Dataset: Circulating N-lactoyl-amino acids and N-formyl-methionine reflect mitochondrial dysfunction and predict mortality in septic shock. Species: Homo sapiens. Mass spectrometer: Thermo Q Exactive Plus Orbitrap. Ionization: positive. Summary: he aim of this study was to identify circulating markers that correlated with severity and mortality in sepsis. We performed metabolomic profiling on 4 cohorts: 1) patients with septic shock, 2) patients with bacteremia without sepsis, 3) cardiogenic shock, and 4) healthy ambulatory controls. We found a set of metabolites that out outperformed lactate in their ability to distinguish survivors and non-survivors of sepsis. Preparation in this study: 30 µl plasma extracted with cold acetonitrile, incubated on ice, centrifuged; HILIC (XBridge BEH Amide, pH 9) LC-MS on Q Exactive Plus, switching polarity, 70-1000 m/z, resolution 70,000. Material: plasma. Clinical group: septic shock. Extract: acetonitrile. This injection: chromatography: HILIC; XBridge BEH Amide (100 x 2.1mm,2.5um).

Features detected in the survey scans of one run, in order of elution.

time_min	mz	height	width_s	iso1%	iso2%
4.35	242.068	1.4e6	7	22	-
4.35	396.043	1.1e6	6	15	-
4.35	94.065	6.5e5	14	-	-
4.35	412.046	5.8e5	5	-	-
4.35	186.113	5.5e5	6	-	-
4.35	546.254	5.4e5	6	22	-
4.35	295.126	3.5e5	5	-	-
4.35	263.139	2.9e5	7	-	-
4.35	253.128	2.6e5	6	-	-
4.35	97.076	2.3e5	8	-	-
4.35	574.137	2.2e5	9	-	-
4.35	324.058	2.1e5	6	-	-
4.35	273.145	2.0e5	5	-	-
4.35	419.148	1.9e5	5	-	-
4.35	200.054	1.9e5	5	-	-
4.35	108.044	1.4e5	7	-	-
4.35	264.126	1.2e5	9	-	-
4.35	227.103	1.2e5	5	-	-
4.35	660.322	9.9e4	6	-	-
4.37	314.123	1.2e6	5	-	-
4.37	558.163	1.0e6	7	24	-
4.37	618.385	6.1e5	8	43	-
4.37	400.269	4.5e5	8	29	-
4.37	551.210	2.9e5	6	-	-
4.37	430.126	2.8e5	8	-	-
4.37	948.950	2.5e5	8	-	-
4.37	233.113	2.4e5	4	-	-
4.37	142.086	2.4e5	9	-	-
4.37	289.060	1.9e5	4	-	-
4.37	203.116	1.8e5	9	-	-
4.37	445.218	1.7e5	5	-	-
4.37	176.092	1.6e5	12	-	-
4.37	335.206	1.4e5	5	-	-
4.37	70.065	1.3e5	8	-	-
4.37	125.004	1.3e5	7	-	-
4.37	313.162	1.2e5	13	-	-
4.37	164.038	1.1e5	7	-	-
4.37	200.128	1.1e5	4	-	-
4.37	606.348	1.0e5	5	-	-
4.37	135.081	1.0e5	10	-	-
4.39	293.136	1.0e6	6	17	-
4.39	769.366	7.0e5	7	50	9
4.39	209.102	5.2e5	4	-	-
4.39	632.400	5.2e5	6	39	-
4.39	375.140	4.5e5	4	-	-
4.39	231.084	4.3e5	5	-	-
4.39	247.106	4.3e5	7	-	-
4.39	271.154	3.6e5	4	-	-
4.39	615.374	3.2e5	6	-	-
4.39	235.133	3.0e5	5	-	-
4.39	253.144	2.5e5	5	-	-
4.39	616.369	2.5e5	7	36	-
4.39	436.254	2.4e5	10	-	-
4.39	403.321	2.3e5	5	-	-
4.39	385.310	1.9e5	5	-	-
4.39	543.280	1.9e5	7	-	-
4.39	322.176	1.7e5	7	-	-
4.39	288.181	1.6e5	7	-	-
4.39	448.218	1.5e5	8	-	-
4.39	223.169	1.4e5	5	-	-
4.39	791.348	1.4e5	5	-	-
4.39	597.363	1.3e5	6	-	-
4.39	272.149	1.3e5	10	-	-
4.39	309.110	1.2e5	5	-	-
4.41	160.097	1.5e6	6	-	-
4.41	489.208	1.1e6	5	23	-
4.41	182.082	1.0e6	6	-	-
4.41	416.111	8.8e5	7	20	34
4.41	279.134	7.8e5	5	15	-
4.41	304.162	6.7e5	5	-	-
4.41	305.087	6.2e5	5	-	-
4.41	327.069	4.5e5	5	-	-
4.41	566.183	4.3e5	7	29	-
4.41	402.249	3.6e5	5	-	-
4.41	291.191	3.3e5	5	-	-
4.41	249.110	3.3e5	5	-	-
4.41	269.150	2.5e5	6	-	-
4.41	164.071	2.3e5	7	-	-
4.41	237.087	1.7e5	7	-	-
4.41	170.081	1.5e5	18	-	-
4.41	286.144	1.2e5	6	-	-
4.41	344.158	1.2e5	11	-	-
4.43	199.064	1.3e6	6	5	-
4.43	564.186	1.2e6	7	-	-
4.43	132.106	1.0e6	6	-	-
4.43	130.086	8.5e5	4	12	-
4.43	305.158	7.7e5	8	-	-
4.43	133.099	5.8e5	7	-	-
4.43	348.238	4.9e5	6	22	-
4.43	152.071	4.1e5	11	-	-
4.43	140.070	3.0e5	4	-	-
4.43	197.078	2.5e5	6	-	-
4.43	274.165	2.4e5	6	-	-
4.43	908.994	2.0e5	6	-	-
4.43	319.165	1.9e5	8	-	-
4.43	216.098	1.6e5	9	-	-
4.43	172.083	1.5e5	6	-	-
4.43	134.118	1.2e5	14	-	-
4.45	221.092	8.2e5	9	-	-
4.45	337.176	6.8e5	13	21	-
4.45	188.128	5.2e5	8	-	-
4.45	205.155	4.8e5	8	-	-
4.45	275.124	3.0e5	9	-	-
4.45	159.149	2.5e5	7	-	-
4.45	132.154	2.4e5	9	-	-
4.45	571.135	1.6e5	5	-	-
4.45	997.947	1.6e5	6	-	-
4.45	132.113	1.4e5	4	-	-
4.45	906.940	1.1e5	8	-	-
4.47	132.098	6.6e5	6	-	-
4.47	156.066	5.8e5	5	-	-
4.47	268.090	5.7e5	13	-	-
4.47	221.045	5.4e5	7	-	-
4.47	305.171	4.3e5	5	-	-
4.47	507.148	4.2e5	5	-	-
4.47	180.063	4.1e5	6	-	-
4.47	215.103	4.0e5	6	-	-
4.47	98.060	4.0e5	5	-	-
4.47	291.120	2.9e5	8	-	-
4.47	279.097	2.8e5	5	-	-
4.47	174.076	2.4e5	5	-	-
4.47	148.097	2.2e5	6	-	-
4.47	171.113	2.1e5	7	-	-
4.47	284.064	2.1e5	11	-	-
4.47	521.195	2.0e5	7	-	-
4.47	176.066	1.8e5	7	-	-
4.47	301.079	1.6e5	7	-	-
4.47	203.081	1.6e5	9	-	-
4.47	346.222	1.6e5	11	-	-
4.47	503.195	1.3e5	4	-	-
4.47	230.150	9.8e4	5	-	-
4.49	186.113	1.3e6	6	9	-
4.49	86.060	1.2e6	6	-	-
4.49	551.169	6.0e5	7	27	-
4.49	194.079	4.8e5	7	-	-
4.49	353.192	3.2e5	8	-	-
4.49	257.186	2.6e5	6	-	-
4.49	137.071	2.0e5	16	-	-
4.49	157.072	1.6e5	6	-	-
4.49	237.183	1.2e5	5	-	-
4.49	162.113	1.1e5	16	-	-
4.51	222.097	1.0e6	7	10	-
4.51	186.076	6.8e5	8	-	-
4.51	138.055	5.1e5	8	-	-
4.51	84.081	4.8e5	14	-	-
4.51	592.369	4.0e5	5	-	-
4.51	277.085	2.9e5	5	-	-
4.51	104.992	2.4e5	13	-	-
4.51	951.912	2.2e5	6	-	-
4.51	242.114	2.1e5	6	-	-
4.51	120.066	1.5e5	5	-	-
4.51	317.087	1.2e5	6	-	-
4.51	96.044	1.1e5	12	-	-
4.51	259.129	1.0e5	7	-	-
4.52	175.058	1.4e6	6	-	-
4.52	128.071	1.4e6	5	-	-
4.52	277.176	1.1e6	5	-	-
4.52	260.053	9.3e5	7	12	-
4.52	230.139	8.0e5	6	-	-
4.52	74.096	6.3e5	22	-	-
4.52	281.111	4.8e5	5	-	-
4.52	190.107	4.2e5	5	-	-
4.52	398.254	3.4e5	6	-	-
4.52	188.176	3.2e5	14	-	-
4.52	465.169	2.6e5	4	-	-
4.52	241.118	2.4e5	6	-	-
4.52	299.067	2.3e5	5	-	-
4.52	126.055	2.0e5	8	-	-
4.52	357.188	2.0e5	13	-	-
4.52	284.020	2.0e5	6	-	-
4.52	359.124	1.7e5	9	-	-
4.52	206.040	1.5e5	5	-	-
4.52	189.087	1.4e5	5	-	-
4.52	159.065	1.1e5	4	-	-
4.52	216.033	1.1e5	5	-	-
4.52	76.039	1.0e5	9	-	-
4.52	243.121	1.0e5	5	-	-
4.52	72.044	9.9e4	6	-	-
4.54	102.055	1.4e6	6	-	-
4.54	175.071	1.1e6	5	-	-
4.54	158.118	9.8e5	6	-	-
4.54	132.066	9.2e5	5	-	-
4.54	72.081	6.8e5	7	-	-
4.54	148.043	6.4e5	5	-	-
4.54	144.066	6.1e5	8	-	-
4.54	151.058	5.4e5	6	-	-
4.54	302.196	5.4e5	11	15	-
4.54	295.132	4.9e5	5	-	-
4.54	154.047	4.1e5	5	-	-
4.54	194.022	3.7e5	5	-	-
4.54	85.028	3.5e5	6	-	-
4.54	815.817	3.4e5	9	23	-
4.54	189.123	3.0e5	5	-	-
4.54	102.037	2.9e5	5	-	-
4.54	151.055	2.5e5	6	-	-
4.54	306.002	2.5e5	5	-	-
4.54	433.071	2.1e5	5	-	-
4.54	408.098	1.8e5	5	-	-
4.54	283.140	1.7e5	5	-	-
4.54	90.055	1.5e5	5	-	-
4.54	215.064	1.2e5	5	-	-
4.56	224.113	1.7e6	5	-	-
4.56	558.163	1.1e6	6	23	-
4.56	178.090	6.3e5	5	-	-
4.56	150.053	6.2e5	5	-	-
4.56	87.026	5.6e5	6	-	-
4.56	161.063	5.5e5	5	-	-
4.56	150.065	5.2e5	5	-	-
4.56	134.031	2.2e5	6	-	-
4.56	627.168	1.8e5	15	-	-
4.56	685.232	1.7e5	5	-	-
4.56	574.136	1.5e5	5	-	-
4.58	104.102	8.8e5	5	-	-
4.58	418.025	8.3e5	6	-	-
4.58	519.088	6.7e5	5	-	-
4.58	104.094	4.9e5	6	-	-
4.58	390.009	4.1e5	4	-	-
4.58	502.191	4.1e5	9	-	-
4.58	742.163	3.7e5	5	-	-
4.58	629.496	3.5e5	9	43	-
4.58	104.092	3.2e5	18	-	-
4.58	433.999	2.8e5	6	-	-
4.58	937.332	9.8e4	9	-	-
4.60	396.043	1.2e6	6	13	-
4.60	125.004	4.1e5	8	-	-
4.60	743.175	3.8e5	5	87	-
4.60	898.150	2.7e5	5	-	-
4.60	503.615	2.7e5	8	-	-
4.60	182.026	1.3e5	9	-	-
4.62	598.211	1.5e6	5	27	-
4.62	961.257	8.1e5	5	47	23
4.62	118.131	8.1e5	6	-	-
4.62	104.072	7.4e5	6	-	-
4.62	732.186	4.4e5	5	78	-
4.62	126.012	4.0e5	6	-	-
4.62	227.005	3.8e5	5	-	-
4.62	258.024	3.5e5	6	-	-
4.62	156.022	3.0e5	7	-	-
4.62	767.349	3.0e5	11	-	-
4.62	184.528	2.3e5	7	-	-
4.62	324.058	2.1e5	7	-	-
4.62	104.036	1.8e5	8	-	-
4.62	85.088	1.2e5	7	-	-
4.62	183.033	1.2e5	7	-	-
4.64	224.116	4.5e5	4	-	-
4.64	553.207	4.3e5	9	-	-
4.64	141.066	1.2e5	39	-	-
4.64	492.191	1.1e5	11	-	-
4.64	98.071	1.1e5	19	-	-
4.66	247.202	1.6e6	7	19	-
4.66	105.104	1.3e6	9	11	-
4.66	156.042	1.2e6	7	-	-
4.66	236.162	1.1e6	6	-	-
4.66	222.183	7.7e5	7	-	-
4.66	273.121	7.3e5	6	-	-
4.66	491.114	2.8e5	6	-	-
4.66	212.092	2.7e5	7	-	-
4.66	562.322	2.3e5	4	-	-
4.66	104.689	2.1e5	12	-	-
4.66	103.530	1.8e5	14	-	-
4.66	935.320	1.6e5	9	-	-
4.68	130.086	6.3e5	7	-	-
4.68	294.214	2.9e5	7	-	-
4.70	104.071	1.2e6	9	-	-
4.70	129.102	6.9e5	6	-	-
4.70	104.114	5.1e5	13	-	-
4.70	201.984	4.0e5	5	-	-
4.70	419.623	3.9e5	6	-	-
4.70	118.098	2.6e5	7	-	-
4.70	229.191	2.5e5	7	-	-
4.70	211.071	1.6e5	14	-	-
4.72	104.142	7.6e5	12	-	-
4.72	98.096	3.4e5	6	-	-
4.72	244.079	2.0e5	5	-	-
4.72	882.200	1.9e5	5	-	-
4.74	177.135	1.5e6	7	-	-
4.74	293.057	5.3e5	6	-	-
4.74	182.071	5.3e5	7	-	-
4.74	94.065	2.0e5	8	-	-
4.74	207.059	1.7e5	13	-	-
4.76	95.049	1.5e6	5	-	-
4.76	106.111	1.4e6	16	-	-
4.76	271.075	1.3e6	9	11	-
4.76	417.161	1.2e6	5	-	-
4.76	737.201	1.0e6	5	-	-
4.76	358.113	8.8e5	6	13	-
4.76	402.077	8.7e5	5	-	-
4.76	351.062	6.3e5	7	-	-
4.76	958.935	6.2e5	6	30	-
4.76	251.196	5.7e5	6	-	-
4.76	172.083	5.4e5	4	-	-
4.76	329.080	5.1e5	7	-	-
4.76	108.044	4.8e5	7	-	-
4.76	510.154	4.5e5	5	28	-
4.76	140.017	3.1e5	6	-	-
4.76	226.045	3.1e5	5	-	-
4.76	386.117	2.6e5	14	-	-
4.76	126.066	2.6e5	6	-	-
4.76	535.174	2.4e5	6	-	-
4.76	277.085	2.1e5	7	-	-
4.76	200.038	1.7e5	7	-	-
4.76	258.109	1.7e5	7	-	-
4.76	537.153	1.3e5	5	-	-
4.76	343.113	1.2e5	8	-	-
4.78	138.055	1.5e6	7	-	-
4.78	118.065	9.1e5	9	-	-
4.78	348.069	6.1e5	7	-	-
4.78	241.079	6.0e5	6	-	-
4.78	183.078	4.8e5	7	-	-
4.78	121.065	4.8e5	7	-	-
4.78	107.049	4.0e5	7	-	-
4.78	729.172	3.8e5	5	-	-
4.78	132.044	3.5e5	8	-	-
4.78	103.054	2.5e5	7	-	-
4.78	148.114	2.5e5	20	-	-
4.78	137.060	2.2e5	6	-	-
4.78	164.071	1.7e5	10	-	-
4.78	367.036	1.4e5	7	-	-
4.80	219.098	1.7e6	6	9	-
4.80	134.118	1.2e6	10	-	-
4.80	707.190	7.6e5	5	-	-
4.80	224.113	7.2e5	6	-	-
4.80	201.160	6.2e5	8	-	-
4.80	372.066	4.6e5	5	-	-
4.80	159.113	4.4e5	10	-	-
4.80	507.162	3.3e5	8	-	-
4.80	499.178	3.2e5	9	-	-
4.80	721.143	3.1e5	5	-	-
4.80	116.107	3.0e5	21	-	-
4.80	286.128	2.7e5	5	-	-
4.80	400.171	2.6e5	8	-	-
4.80	109.065	1.6e5	5	-	-
4.80	326.087	1.6e5	9	-	-
4.80	200.997	1.0e5	18	-	-
4.80	202.119	1.0e5	16	-	-
4.82	387.150	1.6e6	7	16	-
4.82	699.161	8.3e5	6	-	-
4.82	765.334	5.1e5	6	37	-
4.82	242.113	4.9e5	5	-	-
4.82	416.166	2.9e5	12	-	-
4.82	313.143	2.7e5	105	-	-
4.82	134.060	2.6e5	9	-	-
4.82	276.181	1.9e5	5	-	-
4.82	118.101	1.7e5	9	-	-
4.82	680.247	1.6e5	5	-	-
4.82	201.044	1.6e5	44	-	-
4.82	247.106	1.5e5	7	-	-
4.84	677.180	1.7e6	7	30	-
4.84	463.138	6.7e5	6	-	-
4.84	404.617	4.6e5	5	-	-
4.84	242.096	3.1e5	6	-	-
4.84	160.108	2.7e5	6	-	-
4.84	573.204	1.9e5	5	-	-
4.84	388.135	1.7e5	7	-	-
4.84	111.064	1.7e5	5	-	-
4.84	191.103	1.5e5	7	-	-
4.84	292.150	1.5e5	5	-	-
4.84	359.072	9.9e4	5	-	-
4.86	502.167	1.0e6	5	-	-
4.86	180.088	7.7e5	7	-	-
4.86	655.198	5.5e5	6	-	-
4.86	201.984	5.3e5	7	-	-
4.86	477.154	4.5e5	6	-	-
4.86	802.194	4.5e5	3	-	-
4.86	374.253	3.6e5	6	-	-
4.86	190.107	3.3e5	8	-	-
4.86	136.043	3.3e5	7	-	-
4.86	459.197	2.9e5	6	-	-
4.86	172.097	2.3e5	9	-	-
4.86	507.147	2.0e5	3	-	-
4.86	449.176	2.0e5	6	-	-
4.86	310.150	1.6e5	6	-	-
4.86	598.170	1.5e5	5	-	-
4.86	147.076	1.4e5	8	-	-
4.86	572.244	1.3e5	6	-	-
4.86	171.113	1.2e5	9	-	-
4.88	485.163	1.7e6	7	20	-
4.88	373.160	1.7e6	7	18	-
4.88	160.097	1.5e6	6	-	-
4.88	148.097	1.4e6	6	6	-
4.88	118.082	1.1e6	7	-	-
4.88	217.118	1.1e6	6	-	-
4.88	155.082	8.4e5	6	-	-
4.88	372.140	7.8e5	5	-	-
4.88	122.081	7.1e5	9	-	-
4.88	86.060	5.0e5	7	-	-
4.88	237.087	1.8e5	10	-	-
4.88	124.087	1.5e5	13	-	-
4.88	73.078	1.5e5	6	-	-
4.88	402.212	1.5e5	5	-	-
4.88	199.108	1.4e5	5	-	-
4.88	894.940	1.4e5	6	-	-
4.88	244.062	1.3e5	8	-	-
4.88	162.050	1.2e5	8	-	-
4.88	188.103	1.1e5	6	-	-
4.88	330.174	1.1e5	6	-	-
4.90	523.167	1.7e6	6	22	-
4.90	254.106	1.7e6	5	-	-
4.90	158.067	1.2e6	9	-	-
4.90	228.098	1.2e6	6	-	-
